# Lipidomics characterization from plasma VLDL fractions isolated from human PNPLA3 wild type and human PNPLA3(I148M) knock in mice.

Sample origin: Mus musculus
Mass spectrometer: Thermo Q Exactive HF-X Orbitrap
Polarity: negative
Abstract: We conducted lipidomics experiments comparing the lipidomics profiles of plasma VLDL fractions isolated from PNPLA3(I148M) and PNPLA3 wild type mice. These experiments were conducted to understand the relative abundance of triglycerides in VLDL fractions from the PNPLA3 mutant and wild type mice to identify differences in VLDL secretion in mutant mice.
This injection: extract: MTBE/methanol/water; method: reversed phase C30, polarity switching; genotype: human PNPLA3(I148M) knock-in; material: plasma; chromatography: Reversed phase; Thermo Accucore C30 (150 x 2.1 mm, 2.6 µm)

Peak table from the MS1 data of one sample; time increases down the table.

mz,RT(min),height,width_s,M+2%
365.1351,19.69,7.1e4,6,-
593.5883,19.70,7.7e4,19,-
524.5133,19.72,8.0e4,20,-
840.9454,19.73,1.1e5,26,-
235.9194,19.73,9.2e4,11,-
656.8231,19.76,9.2e4,30,-
300.9762,19.76,7.0e4,16,-
247.9837,19.78,8.1e4,13,-
492.8557,19.78,7.2e4,8,-
224.8470,19.79,1.4e5,24,-
719.5870,19.79,9.3e4,42,-
427.1563,19.79,7.6e4,34,-
484.9553,19.80,9.6e4,9,-
612.5645,19.80,8.1e4,11,-
522.9110,19.80,7.8e4,10,-
304.1267,19.82,9.2e4,10,-
425.4003,19.82,8.3e4,13,-
315.0821,19.83,8.8e4,21,-
229.1080,19.83,7.2e4,4,-
483.4426,19.85,1.2e5,68,-
238.9318,19.85,9.6e4,57,-
428.9638,19.85,9.5e4,28,-
231.0484,19.86,1.1e5,11,-
248.7293,19.88,9.4e4,8,-
358.0862,19.88,9.2e4,115,-
743.5958,19.89,9.1e4,62,-
273.1206,19.89,8.5e4,33,-
248.9493,19.91,2.5e5,11,-
568.8925,19.91,9.0e4,73,-
514.8939,19.91,8.4e4,17,-
654.8255,19.91,8.0e4,4,-
762.6021,19.92,1.0e5,43,-
467.9479,19.92,7.2e4,7,-
224.8498,19.94,1.3e5,12,-
317.9656,19.95,9.3e4,19,-
247.7953,19.95,8.0e4,11,-
656.8231,19.95,7.1e4,7,-
248.9399,19.96,3.0e5,5,-
262.0750,19.99,1.0e5,5,-
362.8761,19.99,9.0e4,68,-
793.6288,20.01,9.5e4,7,-
264.9344,20.01,9.5e4,7,-
524.5134,20.02,7.7e4,7,-
709.6474,20.04,1.3e5,33,-
249.1180,20.04,1.0e5,78,-
386.1300,20.04,9.6e4,32,-
315.0822,20.04,9.5e4,11,-
538.9265,20.04,9.1e4,43,-
219.0984,20.04,8.1e4,8,-
244.1067,20.04,7.5e4,33,-
248.8282,20.05,1.1e5,32,-
756.9453,20.05,1.0e5,119,-
667.6244,20.05,8.2e4,8,-
736.5858,20.05,8.2e4,11,-
840.9460,20.05,7.9e4,11,-
458.8945,20.05,7.2e4,5,-
455.1516,20.07,1.3e5,48,-
258.9164,20.07,1.2e5,12,-
262.9895,20.07,9.5e4,19,-
374.9071,20.07,9.1e4,20,-
371.1684,20.07,7.3e4,21,-
552.9426,20.07,7.2e4,7,-
348.8698,20.08,3.0e5,8,-
356.9014,20.08,1.2e5,11,-
560.8759,20.08,1.1e5,9,-
367.9070,20.08,9.1e4,13,-
372.1273,20.08,8.7e4,8,-
294.1793,20.08,8.1e4,16,-
623.5990,20.08,8.0e4,15,-
208.0493,20.08,7.5e4,14,-
296.9822,20.08,7.1e4,12,-
537.5258,20.10,1.7e5,53,-
262.1238,20.10,8.8e4,24,-
247.0940,20.10,8.5e4,4,-
241.0947,20.10,7.8e4,20,-
249.1203,20.11,7.9e4,9,-
656.8226,20.13,7.2e4,6,-
248.9403,20.14,3.4e5,7,-
225.8971,20.14,7.0e4,16,-
522.9115,20.15,1.0e5,11,-
427.1563,20.15,8.8e4,13,-
230.9862,20.17,2.8e5,186,-
249.0100,20.17,1.5e5,11,-
203.0205,20.17,8.4e4,52,-
243.0603,20.18,1.3e5,49,-
466.9452,20.18,8.6e4,19,-
208.0726,20.18,8.5e4,6,-
235.9192,20.23,8.1e4,14,-
266.9104,20.24,1.1e5,28,-
731.6227,20.24,1.0e5,44,-
640.8099,20.24,7.1e4,6,-
582.9090,20.26,7.8e4,9,-
219.0984,20.26,7.3e4,9,-
248.9444,20.27,2.6e5,10,-
535.9356,20.27,7.5e4,12,-
595.5680,20.29,1.1e5,37,-
455.4113,20.29,1.1e5,11,-
356.9015,20.29,8.3e4,8,-
551.5415,20.30,1.9e5,70,-
458.8945,20.30,1.1e5,13,-
